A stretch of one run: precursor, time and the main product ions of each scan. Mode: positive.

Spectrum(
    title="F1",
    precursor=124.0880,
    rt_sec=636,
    ms2={82.0657: 38, 101.9497: 46, 102.9575: 42, 107.0607: 33, 115.9604: 88, 116.9712: 46, 124.0868: 1000}
)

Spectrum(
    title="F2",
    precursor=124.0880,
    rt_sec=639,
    ms2={115.9654: 27, 124.0876: 1000}
)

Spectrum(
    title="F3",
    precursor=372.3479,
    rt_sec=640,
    ms2={141.1257: 970, 146.1028: 765, 155.0343: 823, 222.9433: 765, 225.2175: 1000, 245.1990: 735, 245.2299: 618, 266.9917: 677, 355.0737: 970, 356.0986: 853}
)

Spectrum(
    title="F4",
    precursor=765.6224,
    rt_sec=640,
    ms2={184.0744: 424, 185.0768: 75, 381.2982: 1000, 382.3022: 209, 407.3134: 837, 408.3172: 221, 761.5920: 62, 762.5947: 121}
)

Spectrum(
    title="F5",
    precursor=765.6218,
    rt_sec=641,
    ms2={124.9987: 54, 184.0739: 809, 185.0771: 130, 381.2978: 1000, 382.3033: 265, 407.3145: 994, 408.3182: 198, 761.5903: 52, 762.5859: 180, 763.5818: 62}
)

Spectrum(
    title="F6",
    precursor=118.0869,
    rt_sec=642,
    ms2={80.9420: 56, 93.9488: 37, 100.1036: 65, 118.0887: 1000}
)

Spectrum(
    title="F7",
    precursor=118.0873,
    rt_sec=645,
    ms2={76.9345: 62, 87.0444: 84, 118.0868: 1000}
)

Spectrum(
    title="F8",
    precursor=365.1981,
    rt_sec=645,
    ms2={142.9996: 82, 150.9797: 104, 171.0363: 110, 174.9876: 113, 183.0670: 81, 185.0113: 77, 189.0064: 93, 213.0419: 111, 228.0683: 71, 365.1958: 1000}
)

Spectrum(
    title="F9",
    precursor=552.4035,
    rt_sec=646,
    ms2={285.0186: 190, 298.0880: 137, 371.1088: 172, 377.3945: 134, 411.3818: 1000, 412.3773: 190, 534.3860: 187, 549.4044: 331, 550.3942: 204, 552.3994: 704}
)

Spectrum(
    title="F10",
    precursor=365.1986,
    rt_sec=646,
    ms2={164.9958: 108, 167.0417: 132, 171.0145: 108, 185.0115: 198, 189.0063: 181, 190.9996: 106, 201.0238: 130, 211.0271: 96, 215.0220: 110, 365.1997: 1000}
)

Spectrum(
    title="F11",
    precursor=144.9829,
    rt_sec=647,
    ms2={85.0443: 115, 104.0476: 111, 117.9808: 103, 119.9739: 135, 121.9674: 1000, 126.9882: 103, 131.9619: 258, 142.9385: 123, 143.0822: 135, 144.9819: 583}
)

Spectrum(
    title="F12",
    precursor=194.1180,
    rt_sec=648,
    ms2={94.9457: 393, 120.0803: 411, 134.0764: 411, 135.0412: 1000, 155.9740: 250, 170.9468: 536, 171.9645: 500}
)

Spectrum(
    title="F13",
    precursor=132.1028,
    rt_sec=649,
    ms2={86.0982: 1000, 87.0990: 65, 89.0053: 54, 97.0155: 60, 98.0078: 52, 107.0245: 58, 112.0169: 65, 120.0257: 54, 124.9607: 56, 132.1031: 948}
)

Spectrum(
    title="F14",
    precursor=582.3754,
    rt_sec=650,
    ms2={106.0511: 248, 155.0108: 76, 299.1346: 95, 397.3675: 1000, 398.3725: 433, 410.3598: 137, 477.3375: 139, 564.3662: 187, 565.3659: 110, 582.3750: 630}
)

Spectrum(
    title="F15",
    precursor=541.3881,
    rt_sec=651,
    ms2={191.1019: 58, 205.1174: 88, 290.1853: 50, 318.2159: 49, 319.2272: 53, 369.3359: 61, 477.3956: 59, 539.3075: 52, 539.3688: 285, 541.3868: 1000}
)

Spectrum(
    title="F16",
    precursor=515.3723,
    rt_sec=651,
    ms2={121.1015: 100, 123.0829: 77, 144.0270: 69, 231.1686: 74, 234.0856: 110, 422.2216: 79, 512.3541: 84, 513.3186: 370, 513.3580: 898, 515.3684: 1000}
)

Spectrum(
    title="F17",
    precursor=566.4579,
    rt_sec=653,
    ms2={86.0981: 77, 104.1081: 296, 184.0734: 173, 263.2117: 46, 280.1271: 69, 431.8083: 55, 552.4011: 46, 563.3662: 68, 564.3848: 84, 566.4562: 1000}
)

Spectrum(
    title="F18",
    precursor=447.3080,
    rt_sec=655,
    ms2={97.1024: 51, 117.9553: 38, 165.0804: 54, 183.0381: 60, 197.0191: 38, 225.1690: 39, 445.2633: 52, 445.3112: 58, 445.3607: 48, 447.3069: 1000}
)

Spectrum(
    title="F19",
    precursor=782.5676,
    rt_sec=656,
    ms2={146.9814: 232, 184.0748: 1000, 185.0800: 106, 339.1925: 76, 577.5113: 93, 599.4993: 296, 600.4919: 75, 723.5002: 84, 779.4971: 58, 782.5649: 698}
)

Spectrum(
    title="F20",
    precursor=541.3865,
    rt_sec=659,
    ms2={133.0992: 68, 219.1408: 55, 221.1350: 43, 262.1540: 104, 262.2365: 54, 301.2062: 65, 449.4051: 45, 493.4038: 48, 539.3735: 285, 541.3887: 1000}
)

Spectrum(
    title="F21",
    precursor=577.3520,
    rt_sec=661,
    ms2={184.0768: 18, 204.0902: 17, 397.3685: 11, 561.3979: 11, 561.5038: 14, 574.4226: 11, 575.3394: 17, 575.3923: 14, 575.4507: 14, 577.3511: 1000}
)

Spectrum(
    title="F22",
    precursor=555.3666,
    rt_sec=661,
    ms2={75.8742: 168, 95.0850: 172, 139.0757: 184, 197.0806: 1000, 235.0938: 168, 291.2358: 188, 355.2224: 176, 537.3629: 216, 553.3452: 252, 555.3635: 652}
)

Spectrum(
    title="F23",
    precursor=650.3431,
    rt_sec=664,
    ms2={126.0561: 196, 144.0724: 235, 186.0768: 815, 204.0865: 502, 218.9811: 194, 264.2689: 634, 265.2715: 235, 366.1408: 463, 647.4427: 249, 650.3450: 1000}
)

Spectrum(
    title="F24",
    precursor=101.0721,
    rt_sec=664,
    ms2={88.0050: 31, 89.0015: 110, 94.0061: 94, 101.0703: 1000}
)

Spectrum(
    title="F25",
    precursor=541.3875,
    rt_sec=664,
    ms2={153.1287: 49, 191.0055: 46, 191.1045: 48, 234.1233: 116, 271.1622: 42, 282.2851: 57, 373.0948: 47, 538.4074: 52, 539.3723: 204, 541.3856: 1000}
)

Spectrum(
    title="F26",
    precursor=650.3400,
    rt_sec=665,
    ms2={138.0564: 112, 144.0684: 138, 168.0675: 112, 186.0777: 320, 204.0880: 202, 264.2710: 130, 278.9999: 246, 280.9976: 118, 366.1396: 590, 650.3408: 1000}
)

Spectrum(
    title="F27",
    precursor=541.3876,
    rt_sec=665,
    ms2={95.0869: 91, 189.1212: 54, 234.1280: 100, 245.1529: 57, 497.2928: 57, 504.4115: 79, 523.3864: 67, 538.4321: 105, 539.3560: 146, 541.3851: 1000}
)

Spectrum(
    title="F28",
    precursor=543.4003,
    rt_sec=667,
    ms2={188.1504: 58, 219.1021: 71, 247.1252: 62, 262.1709: 65, 496.9797: 56, 529.4516: 59, 540.3299: 61, 540.3814: 65, 541.3889: 1000, 543.4010: 834}
)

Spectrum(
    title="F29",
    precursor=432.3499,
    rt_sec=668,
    ms2={120.0735: 136, 149.0948: 80, 165.0903: 649, 166.0873: 1000, 171.0091: 78, 178.9002: 80, 201.1245: 78, 395.3086: 97, 414.3354: 88, 432.3524: 259}
)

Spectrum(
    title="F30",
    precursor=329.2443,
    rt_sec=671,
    ms2={107.0111: 333, 187.0230: 300, 200.8614: 500, 235.8963: 550, 240.8778: 317, 245.8845: 367, 259.8916: 650, 263.8848: 1000, 265.1405: 433, 327.2632: 533}
)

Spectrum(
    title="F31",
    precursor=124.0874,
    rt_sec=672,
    ms2={83.0619: 68, 107.0644: 31, 124.0872: 1000}
)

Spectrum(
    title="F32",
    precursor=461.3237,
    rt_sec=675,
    ms2={111.0792: 130, 119.0826: 128, 120.0805: 225, 148.0042: 89, 166.0863: 208, 191.0176: 97, 223.1696: 89, 377.2332: 109, 458.3593: 92, 461.3224: 1000}
)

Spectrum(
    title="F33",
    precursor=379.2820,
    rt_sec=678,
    ms2={111.0712: 61, 156.9973: 63, 180.0747: 65, 237.1138: 61, 273.8063: 55, 336.3914: 55, 337.3088: 453, 338.3033: 72, 377.2677: 1000, 379.2794: 892}
)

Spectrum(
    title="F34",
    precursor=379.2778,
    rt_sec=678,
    ms2={155.0725: 86, 169.0286: 71, 173.1341: 89, 189.1532: 108, 337.3120: 663, 338.3238: 106, 343.1620: 77, 359.2021: 117, 377.1347: 86, 377.2668: 1000}
)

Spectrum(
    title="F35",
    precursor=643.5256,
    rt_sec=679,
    ms2={231.1552: 81, 264.2671: 145, 280.9953: 81, 361.2672: 86, 374.1567: 91, 640.3679: 113, 640.4481: 172, 641.4735: 765, 641.5298: 115, 643.5202: 1000}
)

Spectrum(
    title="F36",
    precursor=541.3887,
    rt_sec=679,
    ms2={165.1676: 49, 338.1917: 38, 493.3610: 50, 521.4031: 40, 523.3842: 42, 525.3845: 70, 527.3965: 59, 538.4005: 49, 539.3762: 112, 541.3880: 1000}
)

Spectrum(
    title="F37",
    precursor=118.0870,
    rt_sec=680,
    ms2={76.0417: 53, 108.0445: 71, 118.0875: 1000}
)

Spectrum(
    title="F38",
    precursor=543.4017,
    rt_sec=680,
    ms2={217.0879: 130, 219.0996: 59, 428.7266: 66, 525.3869: 116, 540.3098: 62, 540.3729: 60, 540.4277: 62, 541.3004: 110, 541.3839: 841, 543.4001: 1000}
)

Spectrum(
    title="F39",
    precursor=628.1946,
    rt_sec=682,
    ms2={223.0641: 529, 225.0430: 343, 285.0101: 446, 299.0612: 351, 355.0691: 790, 356.0731: 253, 357.0679: 192, 371.0995: 1000, 372.1029: 394, 445.1185: 197}
)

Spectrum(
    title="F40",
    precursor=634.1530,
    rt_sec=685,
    ms2={223.0653: 282, 224.0639: 245, 225.0736: 250, 357.0728: 273, 372.1018: 273, 373.1025: 361, 374.1010: 412, 631.4737: 509, 632.4484: 320, 634.1523: 1000}
)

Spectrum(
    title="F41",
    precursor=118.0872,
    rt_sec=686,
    ms2={94.9373: 72, 95.0153: 64, 103.9579: 64, 118.0864: 1000}
)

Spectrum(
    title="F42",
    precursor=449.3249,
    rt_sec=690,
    ms2={92.0576: 55, 168.0977: 58, 177.1087: 57, 187.0370: 64, 377.3084: 60, 429.3730: 139, 447.2852: 309, 447.3439: 100, 447.3810: 482, 449.3227: 1000}
)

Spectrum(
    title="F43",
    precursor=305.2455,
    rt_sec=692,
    ms2={91.0554: 183, 211.0122: 111, 260.0484: 102, 261.0571: 102, 262.0422: 140, 265.2509: 123, 270.9199: 102, 285.1574: 102, 287.1424: 119, 305.2492: 1000}
)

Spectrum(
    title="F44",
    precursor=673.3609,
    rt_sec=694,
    ms2={138.0536: 137, 177.0517: 106, 184.0742: 1000, 186.0762: 144, 260.0026: 69, 300.2894: 63, 341.0260: 81, 396.2541: 63, 671.4829: 74, 673.3607: 249}
)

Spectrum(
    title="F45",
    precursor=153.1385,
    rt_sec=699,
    ms2={111.0834: 69, 113.0966: 87, 125.1042: 66, 135.9249: 63, 139.9858: 66, 153.1407: 1000}
)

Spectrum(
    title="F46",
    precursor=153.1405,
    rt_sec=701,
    ms2={98.9503: 144, 111.0918: 61, 116.9701: 72, 138.0958: 107, 153.1393: 1000}
)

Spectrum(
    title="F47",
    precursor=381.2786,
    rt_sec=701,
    ms2={205.9875: 98, 228.1146: 126, 314.8853: 135, 328.7175: 98, 353.2086: 102, 361.1627: 105, 371.2286: 111, 379.2398: 129, 379.2854: 148, 381.2796: 1000}
)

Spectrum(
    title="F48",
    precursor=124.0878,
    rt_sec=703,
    ms2={80.0489: 42, 82.0665: 32, 83.0634: 35, 124.0866: 1000}
)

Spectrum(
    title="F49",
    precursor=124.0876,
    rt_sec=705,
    ms2={123.0549: 32, 123.0922: 152, 124.0405: 119, 124.0878: 1000}
)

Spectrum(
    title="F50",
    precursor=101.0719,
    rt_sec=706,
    ms2={88.0070: 49, 89.0035: 145, 98.0000: 66, 101.0720: 1000}
)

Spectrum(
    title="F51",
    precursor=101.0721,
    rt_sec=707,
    ms2={89.0036: 138, 98.0088: 238, 101.0723: 1000}
)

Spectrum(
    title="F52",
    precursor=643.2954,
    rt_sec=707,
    ms2={80.9480: 20, 133.9743: 22, 330.2579: 20, 351.8245: 24, 411.3890: 21, 489.6987: 22, 494.3030: 21, 641.4018: 44, 641.4755: 121, 643.2921: 1000}
)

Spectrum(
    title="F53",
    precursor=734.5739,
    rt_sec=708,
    ms2={184.0733: 1000, 185.0734: 90, 204.0873: 89, 264.2731: 75, 282.2799: 204, 554.5133: 200, 555.5174: 83, 572.5256: 827, 573.5291: 262, 734.5714: 672}
)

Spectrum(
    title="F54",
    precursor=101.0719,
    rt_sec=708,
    ms2={88.9984: 39, 101.0734: 1000}
)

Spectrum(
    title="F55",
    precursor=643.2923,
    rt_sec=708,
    ms2={184.0672: 201, 473.3033: 141, 504.3325: 126, 586.2791: 134, 587.5045: 149, 640.3635: 238, 640.4155: 275, 641.4039: 141, 641.4681: 472, 643.2880: 1000}
)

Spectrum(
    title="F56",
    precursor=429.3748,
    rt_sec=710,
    ms2={135.0838: 77, 161.0948: 46, 163.0859: 38, 175.0436: 46, 242.0753: 50, 351.3166: 42, 406.0364: 42, 411.3610: 63, 427.3058: 42, 429.3769: 1000}
)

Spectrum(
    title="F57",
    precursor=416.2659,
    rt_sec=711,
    ms2={85.0304: 179, 394.7640: 104, 395.7515: 1000, 396.2552: 251, 396.7527: 219, 397.2621: 117, 404.7602: 541, 405.2600: 197, 405.7548: 162, 406.2585: 216}
)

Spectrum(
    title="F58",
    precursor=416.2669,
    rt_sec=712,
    ms2={394.7523: 199, 395.7546: 1000, 396.2597: 502, 396.7550: 477, 397.2524: 471, 397.7575: 176, 404.7563: 720, 405.2522: 286, 405.7520: 320, 406.2655: 191}
)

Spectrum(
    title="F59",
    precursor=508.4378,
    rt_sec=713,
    ms2={123.0809: 44, 127.0763: 122, 139.0753: 200, 319.2968: 44, 347.3286: 70, 417.3757: 76, 445.3651: 138, 463.3780: 1000, 464.3818: 304, 465.3924: 48}
)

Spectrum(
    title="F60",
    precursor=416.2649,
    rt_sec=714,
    ms2={386.7461: 106, 394.2390: 89, 395.7514: 1000, 396.2526: 223, 396.4763: 108, 396.7502: 303, 396.7908: 115, 404.7646: 561, 405.7560: 214, 406.2608: 169}
)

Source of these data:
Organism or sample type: Mus musculus
MS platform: maXis
Study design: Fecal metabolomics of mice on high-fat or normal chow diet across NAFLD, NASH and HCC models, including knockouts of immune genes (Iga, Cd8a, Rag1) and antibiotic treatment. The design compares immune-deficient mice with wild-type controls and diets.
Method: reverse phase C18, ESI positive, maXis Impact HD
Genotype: wild type
Material: feces
Strain: C57Bl/6
Health: NASH, obesity, HCC
Extract: ethanol-water (9:1)
Antibiotics: none
Treatment: high-fat diet
Time: 11 months
Title: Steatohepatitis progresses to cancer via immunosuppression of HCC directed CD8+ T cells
